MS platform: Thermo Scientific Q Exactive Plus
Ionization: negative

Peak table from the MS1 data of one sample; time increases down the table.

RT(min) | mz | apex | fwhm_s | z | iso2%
11.35 | 517.285 | 1.5e5 | 3 | 1 | -
11.35 | 660.283 | 1.1e5 | 3 | 2 | -
11.35 | 373.130 | 1.0e5 | 4 | - | -
11.36 | 499.328 | 8.8e5 | 3 | 1 | -
11.36 | 536.324 | 6.0e5 | 3 | 1 | -
11.36 | 416.248 | 1.2e5 | 2 | - | -
11.36 | 553.288 | 9.9e4 | 4 | 1 | -
11.36 | 561.311 | 9.4e4 | 4 | 1 | -
11.37 | 464.183 | 1.8e5 | 3 | - | -
11.37 | 316.159 | 1.7e5 | 5 | - | -
11.37 | 489.301 | 1.1e5 | 2 | - | -
11.38 | 443.212 | 4.4e5 | 6 | 1 | -
11.38 | 397.169 | 1.2e5 | 6 | 1 | -
11.39 | 520.329 | 1.6e5 | 3 | 1 | -
11.39 | 323.187 | 9.0e4 | 7 | - | -
11.40 | 421.131 | 3.8e5 | 4 | 1 | -
11.40 | 457.227 | 1.7e5 | 4 | 1 | -
11.40 | 572.327 | 1.5e5 | 2 | - | -
11.40 | 469.281 | 6.1e5 | 3 | 1 | -
11.40 | 481.317 | 4.2e5 | 3 | 1 | -
11.40 | 423.276 | 3.3e5 | 3 | 1 | -
11.40 | 513.344 | 3.1e5 | 4 | 1 | -
11.40 | 495.333 | 2.3e5 | 3 | 1 | -
11.40 | 607.315 | 2.0e5 | 6 | 1 | -
11.40 | 569.334 | 1.9e5 | 3 | 1 | -
11.42 | 116.929 | 5.5e5 | 19 | - | -
11.42 | 530.131 | 4.8e5 | 3 | 1 | -
11.42 | 481.091 | 3.8e5 | 3 | 1 | 34
11.42 | 463.307 | 2.8e5 | 4 | 1 | -
11.42 | 539.269 | 1.8e5 | 4 | 1 | -
11.42 | 623.310 | 1.1e5 | 3 | - | -
11.43 | 483.334 | 7.9e5 | 3 | 1 | -
11.43 | 915.402 | 3.9e5 | 3 | 1 | 14
11.44 | 445.115 | 9.1e5 | 3 | 1 | -
11.44 | 497.349 | 8.2e5 | 3 | 1 | 5
11.44 | 485.222 | 6.6e5 | 3 | 1 | -
11.44 | 239.093 | 1.8e5 | 3 | - | -
11.45 | 510.254 | 4.3e5 | 3 | 1 | -
11.45 | 357.099 | 2.9e5 | 3 | 1 | -
11.45 | 301.202 | 2.9e5 | 5 | 1 | -
11.45 | 414.233 | 1.6e5 | 3 | - | -
11.45 | 508.328 | 1.5e5 | 2 | - | -
11.46 | 146.966 | 7.7e5 | 7 | - | -
11.46 | 325.070 | 1.2e5 | 3 | - | -
11.46 | 339.182 | 1.2e5 | 13 | 1 | -
11.46 | 251.127 | 1.1e5 | 3 | - | -
11.47 | 566.317 | 1.1e5 | 3 | - | -
11.47 | 610.360 | 1.1e5 | 3 | 1 | -
11.48 | 467.266 | 2.0e5 | 2 | 1 | -
11.48 | 359.162 | 1.8e5 | 3 | - | -
11.49 | 416.248 | 1.4e5 | 3 | 1 | -
11.50 | 421.260 | 1.2e5 | 5 | 1 | -
11.50 | 563.269 | 1.2e5 | 3 | 1 | -
11.50 | 513.290 | 4.1e5 | 5 | 1 | -
11.50 | 483.207 | 3.4e5 | 3 | 1 | -
11.50 | 637.321 | 2.4e5 | 3 | 1 | -
11.50 | 632.330 | 2.0e5 | 3 | - | -
11.50 | 527.324 | 1.7e5 | 3 | 1 | -
11.50 | 654.350 | 1.3e5 | 3 | - | -
11.50 | 552.137 | 1.3e5 | 3 | 1 | -
11.50 | 343.213 | 9.2e4 | 9 | - | -
11.51 | 538.260 | 1.7e5 | 3 | - | -
11.51 | 349.203 | 1.1e5 | 4 | 1 | -
11.51 | 429.250 | 9.2e4 | 8 | - | -
11.53 | 423.287 | 3.8e5 | 4 | 1 | -
11.53 | 489.141 | 3.6e5 | 3 | 1 | -
11.53 | 572.326 | 1.4e5 | 3 | - | -
11.53 | 325.202 | 1.4e5 | 15 | 1 | -
11.53 | 440.277 | 1.3e5 | 3 | - | -
11.54 | 513.344 | 8.2e5 | 4 | 1 | 6
11.54 | 497.349 | 7.7e5 | 3 | 1 | -
11.54 | 498.290 | 6.2e5 | 3 | 1 | -
11.54 | 633.313 | 3.8e5 | 3 | 1 | 6
11.54 | 497.313 | 3.3e5 | 4 | 1 | -
11.54 | 472.210 | 1.9e5 | 3 | - | -
11.54 | 395.244 | 1.6e5 | 6 | 1 | -
11.54 | 403.249 | 1.0e5 | 3 | - | -
11.54 | 449.255 | 1.0e5 | 4 | - | -
11.55 | 298.145 | 4.5e5 | 3 | 1 | -
11.55 | 622.299 | 1.6e5 | 3 | - | -
11.55 | 359.162 | 1.6e5 | 3 | - | -
11.56 | 448.307 | 9.2e5 | 3 | 1 | -
11.56 | 478.318 | 1.8e5 | 3 | - | -
11.57 | 359.078 | 4.3e5 | 3 | 1 | -
11.57 | 459.094 | 3.2e5 | 3 | 1 | -
11.57 | 537.215 | 2.2e5 | 2 | 1 | -
11.57 | 399.222 | 1.7e5 | 3 | - | -
11.57 | 549.345 | 1.2e5 | 2 | - | -
11.57 | 503.339 | 1.1e5 | 3 | 1 | -
11.57 | 599.252 | 1.0e5 | 2 | - | -
11.57 | 480.280 | 8.8e4 | 3 | - | -
11.58 | 533.167 | 3.6e5 | 3 | 1 | -
11.58 | 452.302 | 2.1e5 | 3 | - | -
11.58 | 462.323 | 9.1e4 | 3 | - | -
11.59 | 495.334 | 2.8e5 | 3 | 1 | -
11.59 | 511.274 | 2.3e5 | 9 | 1 | -
11.59 | 503.120 | 2.1e5 | 3 | 1 | -
11.59 | 621.275 | 1.9e5 | 3 | 1 | -
11.59 | 287.223 | 1.5e5 | 4 | 1 | -
11.60 | 517.245 | 2.1e5 | 3 | 1 | -
11.60 | 366.175 | 1.8e5 | 2 | - | -
11.60 | 520.328 | 1.1e5 | 3 | 1 | -
11.61 | 229.145 | 6.9e5 | 3 | 1 | -
11.61 | 465.322 | 3.2e5 | 3 | 1 | -
11.61 | 610.360 | 1.6e5 | 3 | 1 | -
11.61 | 549.126 | 1.2e5 | 3 | - | -
11.61 | 593.152 | 1.0e5 | 3 | - | -
11.62 | 499.198 | 1.9e5 | 3 | - | -
11.62 | 393.229 | 1.3e5 | 3 | 1 | -
11.62 | 183.103 | 1.2e5 | 3 | - | -
11.62 | 577.193 | 3.2e5 | 3 | 1 | -
11.62 | 406.042 | 2.5e5 | 3 | 1 | -
11.62 | 391.177 | 1.4e5 | 4 | - | -
11.62 | 442.280 | 1.3e5 | 4 | - | -
11.62 | 387.109 | 1.3e5 | 3 | - | -
11.64 | 427.216 | 8.8e5 | 3 | 1 | 4
11.64 | 551.280 | 1.9e5 | 2 | - | -
11.64 | 335.187 | 1.1e5 | 7 | - | -
11.64 | 431.265 | 1.0e5 | 5 | - | -
11.64 | 475.268 | 8.7e5 | 3 | 1 | -
11.64 | 146.966 | 8.5e5 | 13 | - | -
11.64 | 492.297 | 4.8e5 | 3 | - | -
11.64 | 470.276 | 4.5e5 | 3 | 1 | -
11.64 | 515.304 | 2.6e5 | 8 | 1 | -
11.64 | 553.211 | 2.3e5 | 3 | - | -
11.64 | 545.279 | 2.1e5 | 4 | 1 | -
11.64 | 497.295 | 2.0e5 | 5 | - | -
11.64 | 443.257 | 1.9e5 | 3 | - | -
11.64 | 507.205 | 1.3e5 | 3 | - | -
11.66 | 307.119 | 5.9e5 | 4 | 1 | -
11.66 | 571.295 | 3.8e5 | 4 | 1 | -
11.66 | 624.339 | 3.7e5 | 3 | - | -
11.66 | 621.220 | 2.4e5 | 3 | 1 | -
11.66 | 547.146 | 2.3e5 | 4 | 1 | -
11.66 | 405.265 | 1.4e5 | 6 | 1 | -
11.67 | 578.225 | 5.4e5 | 4 | 1 | -
11.67 | 621.294 | 4.4e5 | 7 | 1 | -
11.67 | 413.201 | 3.4e5 | 4 | 1 | -
11.67 | 583.217 | 1.9e5 | 3 | - | -
11.67 | 600.245 | 1.6e5 | 3 | - | -
11.69 | 423.276 | 4.6e5 | 3 | 1 | -
11.69 | 589.304 | 4.0e5 | 4 | 1 | -
11.69 | 253.145 | 1.9e5 | 3 | - | -
11.69 | 665.246 | 1.8e5 | 4 | - | -
11.69 | 414.233 | 1.6e5 | 4 | 1 | -
11.69 | 565.284 | 1.3e5 | 4 | - | -
11.69 | 349.202 | 1.0e5 | 5 | - | -
11.70 | 366.175 | 6.0e5 | 3 | 1 | -
11.70 | 439.271 | 3.6e5 | 4 | 1 | -
11.70 | 523.328 | 2.4e5 | 4 | 1 | -
11.70 | 591.172 | 2.0e5 | 4 | 1 | -
11.70 | 551.305 | 1.6e5 | 10 | - | -
11.70 | 627.375 | 1.3e5 | 3 | 1 | -
11.70 | 681.204 | 8.9e4 | 5 | 1 | -
11.71 | 485.222 | 3.2e5 | 3 | 1 | -
11.71 | 319.192 | 1.8e5 | 3 | - | -
11.71 | 709.272 | 1.4e5 | 3 | - | -
11.72 | 190.929 | 9.6e5 | 43 | - | -
11.72 | 497.349 | 7.0e5 | 4 | 1 | 5
11.72 | 257.176 | 2.4e5 | 3 | 1 | -
11.72 | 479.302 | 1.3e5 | 6 | - | -
11.72 | 299.187 | 1.0e5 | 5 | - | -
11.74 | 755.299 | 7.8e5 | 3 | 1 | 10
11.74 | 399.221 | 3.9e5 | 4 | 1 | -
11.74 | 395.244 | 3.9e5 | 3 | 1 | -
11.74 | 635.198 | 1.5e5 | 4 | 1 | -
11.74 | 419.208 | 1.4e5 | 6 | - | -
11.74 | 277.145 | 1.3e5 | 3 | - | -
11.74 | 753.320 | 1.2e5 | 3 | - | -
11.74 | 207.919 | 1.0e5 | 7 | - | -
11.74 | 146.939 | 5.8e5 | 43 | - | -
11.74 | 155.874 | 1.2e5 | 34 | - | -
11.76 | 463.307 | 8.6e5 | 2 | 1 | -
11.76 | 799.327 | 6.3e5 | 4 | 1 | 12
11.76 | 525.253 | 2.2e5 | 4 | 1 | -
11.76 | 221.082 | 1.3e5 | 4 | - | -
11.76 | 797.347 | 1.2e5 | 2 | 1 | -
11.76 | 495.333 | 9.6e5 | 2 | 1 | -
11.76 | 341.197 | 3.2e5 | 3 | - | -
11.76 | 411.239 | 2.3e5 | 10 | 1 | -
11.76 | 679.224 | 1.9e5 | 3 | 1 | -
11.77 | 468.260 | 7.2e5 | 3 | 1 | -
11.77 | 843.378 | 6.8e5 | 3 | 1 | 14
11.77 | 289.071 | 4.9e5 | 3 | - | -
11.77 | 441.241 | 4.8e5 | 3 | 1 | 30
11.77 | 490.243 | 3.2e5 | 3 | 1 | -
11.77 | 515.269 | 2.4e5 | 2 | - | -
11.77 | 506.349 | 2.2e5 | 2 | - | -
11.77 | 512.263 | 1.6e5 | 3 | 1 | -
11.77 | 565.284 | 1.3e5 | 3 | - | -
11.77 | 97.440 | 1.3e5 | 5 | - | -
11.77 | 841.399 | 1.3e5 | 2 | - | -
11.77 | 541.241 | 1.0e5 | 5 | 1 | -
11.77 | 84.008 | 9.8e4 | 3 | - | -
11.77 | 603.283 | 8.8e4 | 5 | - | -
11.77 | 800.448 | 8.8e4 | 2 | - | -
11.78 | 329.234 | 9.5e5 | 3 | 1 | -
11.78 | 887.407 | 6.6e5 | 3 | 1 | 10
11.78 | 505.190 | 5.4e5 | 3 | 1 | -
11.78 | 539.323 | 4.6e5 | 3 | 1 | -
11.78 | 833.544 | 4.0e5 | 3 | 1 | 23
11.78 | 529.285 | 2.6e5 | 7 | 1 | -
11.78 | 467.211 | 2.2e5 | 3 | - | -
11.78 | 90.173 | 2.2e5 | 3 | - | -
11.78 | 469.318 | 1.9e5 | 3 | - | -
11.78 | 413.164 | 1.8e5 | 3 | - | -
11.78 | 455.266 | 1.6e5 | 15 | 1 | -
11.78 | 723.251 | 1.6e5 | 3 | 1 | -
11.78 | 545.240 | 1.6e5 | 3 | - | -
11.78 | 392.230 | 1.5e5 | 3 | - | -
11.78 | 343.213 | 1.3e5 | 8 | 1 | -
11.78 | 885.428 | 1.1e5 | 2 | - | -
11.80 | 931.436 | 5.0e5 | 3 | 1 | 15
11.80 | 767.299 | 1.1e5 | 5 | 1 | -
11.81 | 540.276 | 7.2e5 | 3 | 1 | -
11.81 | 975.446 | 3.5e5 | 3 | 1 | 15
11.81 | 551.196 | 2.9e5 | 5 | 1 | 35
11.81 | 523.274 | 1.4e5 | 4 | 1 | -
11.81 | 385.206 | 1.3e5 | 2 | - | -
11.81 | 583.295 | 1.1e5 | 3 | - | -
11.81 | 321.135 | 1.0e5 | 6 | - | -
11.82 | 403.249 | 4.6e5 | 3 | 1 | -
11.82 | 524.342 | 4.5e5 | 2 | 1 | -
11.82 | 1019.474 | 3.1e5 | 3 | 1 | 17
11.82 | 987.556 | 2.7e5 | 2 | 1 | -
11.82 | 253.145 | 2.5e5 | 4 | 1 | -
11.82 | 635.329 | 2.5e5 | 3 | 1 | -
11.82 | 941.549 | 2.5e5 | 3 | 1 | -
11.82 | 575.240 | 2.4e5 | 3 | 1 | -
11.82 | 357.277 | 2.1e5 | 2 | - | -
11.82 | 511.274 | 1.8e5 | 4 | - | -
11.82 | 811.327 | 9.9e4 | 4 | - | -
11.83 | 1063.502 | 2.8e5 | 3 | 1 | 22
11.83 | 570.344 | 1.5e5 | 3 | 1 | -
11.83 | 241.145 | 1.4e5 | 4 | - | -
11.84 | 469.227 | 6.3e5 | 4 | 1 | -
11.84 | 483.333 | 4.0e5 | 3 | 1 | -
11.84 | 1107.510 | 2.2e5 | 4 | 1 | -
11.84 | 607.314 | 1.6e5 | 5 | 1 | -
11.85 | 449.255 | 4.4e5 | 4 | 1 | -
11.85 | 315.064 | 4.3e5 | 4 | - | -
11.85 | 1151.537 | 1.6e5 | 3 | 1 | 24
11.85 | 609.330 | 1.4e5 | 7 | 1 | -
11.85 | 1195.564 | 8.9e4 | 3 | 1 | -
11.86 | 395.190 | 6.7e5 | 3 | 1 | -
11.86 | 481.239 | 4.8e5 | 3 | 1 | -
11.86 | 307.192 | 2.0e5 | 3 | - | -
11.86 | 541.333 | 2.0e5 | 3 | - | -
11.86 | 187.134 | 1.5e5 | 3 | - | -
11.86 | 393.265 | 1.0e5 | 3 | - | -
11.86 | 855.526 | 9.6e4 | 2 | - | -
11.88 | 535.274 | 2.2e5 | 3 | 1 | -
11.88 | 486.202 | 1.1e5 | 4 | 1 | -
11.88 | 371.244 | 9.6e4 | 15 | 1 | -
11.88 | 365.197 | 9.5e4 | 17 | - | -
11.88 | 408.297 | 6.4e5 | 2 | 1 | -
11.88 | 513.290 | 4.2e5 | 3 | 1 | -
11.90 | 452.323 | 5.1e5 | 2 | 1 | -
11.90 | 553.296 | 3.9e5 | 2 | 1 | 11
11.90 | 599.252 | 3.6e5 | 2 | 1 | -
11.90 | 301.120 | 2.3e5 | 2 | - | -
11.90 | 473.109 | 1.2e5 | 3 | - | -
11.90 | 603.236 | 1.2e5 | 4 | 1 | -
11.90 | 553.321 | 6.0e5 | 4 | 1 | 4
11.90 | 399.185 | 1.8e5 | 3 | 1 | -
11.90 | 327.266 | 1.5e5 | 3 | - | -
11.90 | 290.198 | 1.4e5 | 7 | 1 | -
11.90 | 449.201 | 1.1e5 | 3 | 1 | -
11.90 | 437.291 | 1.1e5 | 3 | - | -
11.92 | 101.981 | 3.7e5 | 8 | - | -
11.92 | 331.249 | 2.1e5 | 2 | - | -
11.92 | 124.002 | 1.8e5 | 8 | - | -
11.92 | 84.991 | 1.4e5 | 23 | - | -
11.92 | 435.287 | 1.2e5 | 3 | - | -
11.92 | 457.239 | 1.1e5 | 3 | - | -
11.92 | 559.331 | 1.1e5 | 6 | 1 | -
11.93 | 589.332 | 2.5e5 | 3 | 1 | -
11.93 | 619.278 | 1.2e5 | 3 | 1 | -
11.93 | 633.294 | 3.8e5 | 3 | 1 | -
11.93 | 550.322 | 3.6e5 | 2 | 1 | 8
11.93 | 418.264 | 1.7e5 | 3 | - | -
11.93 | 297.171 | 1.1e5 | 3 | - | -
11.95 | 539.231 | 1.3e5 | 2 | - | -
11.95 | 366.229 | 1.0e5 | 2 | - | -
11.95 | 291.161 | 1.0e5 | 3 | - | -
11.96 | 427.216 | 1.9e5 | 3 | - | -
11.96 | 911.554 | 1.7e5 | 2 | - | -
11.96 | 475.306 | 1.4e5 | 4 | 1 | -
11.96 | 351.182 | 9.4e4 | 4 | - | -
11.96 | 349.203 | 2.7e5 | 3 | 1 | -
11.96 | 193.087 | 2.7e5 | 3 | - | -
11.96 | 241.899 | 2.0e5 | 4 | - | -
11.96 | 315.182 | 2.0e5 | 6 | - | -
11.96 | 521.313 | 1.8e5 | 9 | 1 | -
11.96 | 392.229 | 1.1e5 | 8 | - | -
11.96 | 492.333 | 1.1e5 | 3 | - | -
11.96 | 227.129 | 9.5e4 | 3 | - | -
11.98 | 795.477 | 8.1e5 | 3 | 1 | 11
11.98 | 493.225 | 8.1e5 | 4 | - | -
11.98 | 160.842 | 6.1e5 | 5 | - | -
11.98 | 162.839 | 5.9e5 | 5 | - | -
11.98 | 494.229 | 5.4e5 | 3 | 1 | -
11.98 | 216.877 | 3.6e5 | 4 | - | -
11.98 | 141.868 | 2.9e5 | 5 | - | -
11.98 | 419.277 | 2.8e5 | 3 | - | -
11.98 | 571.167 | 2.8e5 | 4 | 1 | -
11.98 | 463.308 | 2.5e5 | 4 | - | -
11.98 | 402.286 | 2.4e5 | 3 | - | -
11.98 | 164.836 | 2.0e5 | 5 | - | -
11.98 | 143.865 | 1.9e5 | 4 | - | -
11.98 | 191.855 | 1.7e5 | 5 | - | -
11.98 | 457.281 | 1.5e5 | 18 | 1 | -
11.98 | 425.164 | 1.5e5 | 3 | - | -
11.98 | 529.284 | 1.4e5 | 4 | - | -
11.98 | 351.218 | 1.3e5 | 12 | 1 | -
11.98 | 168.887 | 1.3e5 | 3 | - | -
11.98 | 313.239 | 1.3e5 | 3 | - | -
11.98 | 380.191 | 1.2e5 | 2 | - | -
11.98 | 549.344 | 1.1e5 | 4 | - | -
11.98 | 965.512 | 1.1e5 | 3 | - | -
11.98 | 367.213 | 1.1e5 | 29 | - | -
11.98 | 185.866 | 1.1e5 | 5 | - | -
11.98 | 556.258 | 1.0e5 | 3 | - | -
11.98 | 169.026 | 9.5e4 | 7 | - | -
11.98 | 328.221 | 9.0e4 | 4 | - | -
11.99 | 879.581 | 3.3e5 | 3 | - | -
11.99 | 413.164 | 1.8e5 | 3 | - | -
11.99 | 389.195 | 1.3e5 | 4 | - | -
12.00 | 405.265 | 8.1e5 | 5 | 1 | -
12.00 | 407.280 | 7.9e5 | 3 | 1 | -
12.00 | 461.291 | 4.4e5 | 4 | 1 | -
12.00 | 475.268 | 4.4e5 | 3 | - | -
12.00 | 499.237 | 3.8e5 | 4 | 1 | -
12.00 | 481.318 | 3.7e5 | 7 | 1 | -
12.00 | 492.297 | 3.1e5 | 3 | - | -
12.00 | 177.056 | 2.8e5 | 3 | - | -
12.00 | 470.276 | 2.2e5 | 3 | - | -
12.00 | 531.300 | 1.5e5 | 4 | - | -
12.00 | 347.187 | 1.2e5 | 4 | - | -
12.00 | 421.132 | 9.4e4 | 3 | - | -
12.02 | 511.274 | 6.8e5 | 3 | 1 | -
12.02 | 425.201 | 5.7e5 | 4 | 1 | -
12.02 | 619.278 | 4.7e5 | 3 | 1 | -
12.02 | 447.135 | 2.9e5 | 3 | - | -
12.02 | 393.265 | 2.6e5 | 3 | - | -
12.02 | 531.224 | 1.4e5 | 3 | - | -
12.02 | 545.314 | 1.0e5 | 3 | - | -
12.03 | 378.287 | 1.2e5 | 2 | - | -
12.03 | 557.280 | 9.5e4 | 3 | - | -
12.03 | 294.620 | 9.4e4 | 12 | - | -
12.04 | 368.190 | 5.9e5 | 3 | 1 | -
12.04 | 479.302 | 3.0e5 | 4 | 1 | -
12.04 | 239.060 | 2.8e5 | 3 | - | -
12.04 | 334.260 | 2.6e5 | 2 | - | -
12.04 | 483.255 | 2.3e5 | 3 | - | -
12.04 | 298.145 | 1.9e5 | 3 | - | -
12.04 | 277.142 | 1.7e5 | 3 | - | -
12.04 | 525.253 | 1.6e5 | 3 | - | -
12.06 | 449.327 | 4.1e5 | 3 | 1 | -
12.06 | 449.291 | 3.8e5 | 4 | 1 | -
12.06 | 393.229 | 3.5e5 | 3 | 1 | -
12.06 | 520.328 | 3.3e5 | 3 | - | -
12.06 | 551.305 | 1.1e5 | 9 | - | -
12.07 | 465.322 | 4.4e5 | 4 | 1 | -
12.07 | 327.218 | 4.3e5 | 4 | - | -
12.07 | 499.310 | 3.9e5 | 3 | - | -
12.07 | 765.465 | 2.9e5 | 3 | 1 | -
12.07 | 328.162 | 2.2e5 | 5 | 2 | -
12.08 | 297.099 | 7.5e5 | 3 | - | -
12.08 | 522.344 | 7.3e5 | 3 | 1 | -
12.08 | 382.115 | 5.0e5 | 3 | - | -
12.08 | 319.155 | 2.4e5 | 3 | - | -
12.08 | 473.304 | 1.5e5 | 2 | - | -
12.08 | 311.223 | 1.4e5 | 10 | - | -
12.08 | 421.964 | 1.4e5 | 2 | - | -
12.08 | 423.961 | 9.8e4 | 3 | - | -
12.09 | 651.412 | 7.1e5 | 3 | 1 | -
12.09 | 542.291 | 3.9e5 | 3 | 1 | 11
12.09 | 551.322 | 2.0e5 | 4 | 1 | -
12.09 | 258.916 | 1.3e5 | 23 | - | -
12.09 | 315.064 | 1.0e5 | 3 | - | -
12.09 | 168.987 | 9.2e4 | 13 | - | -
12.09 | 129.976 | 9.1e4 | 26 | - | -
12.11 | 259.192 | 3.6e5 | 2 | - | -
12.11 | 509.258 | 3.1e5 | 3 | 1 | -
12.11 | 581.241 | 2.8e5 | 2 | 1 | -
12.11 | 353.234 | 1.8e5 | 21 | - | -
12.11 | 543.348 | 1.6e5 | 2 | - | -
12.11 | 383.071 | 1.5e5 | 4 | - | -
12.11 | 213.150 | 1.4e5 | 3 | - | -
12.11 | 419.277 | 1.1e5 | 2 | - | -
12.11 | 545.315 | 1.0e5 | 6 | - | -
12.11 | 242.140 | 8.9e4 | 4 | - | -
12.12 | 291.160 | 5.6e5 | 4 | 1 | -
12.12 | 337.166 | 2.6e5 | 4 | - | -
12.12 | 397.206 | 2.6e5 | 4 | 1 | -
12.12 | 619.278 | 1.6e5 | 3 | - | -
12.13 | 497.349 | 7.2e5 | 4 | 1 | -
12.13 | 435.275 | 6.2e5 | 4 | 1 | -
12.13 | 451.216 | 4.8e5 | 4 | 1 | -
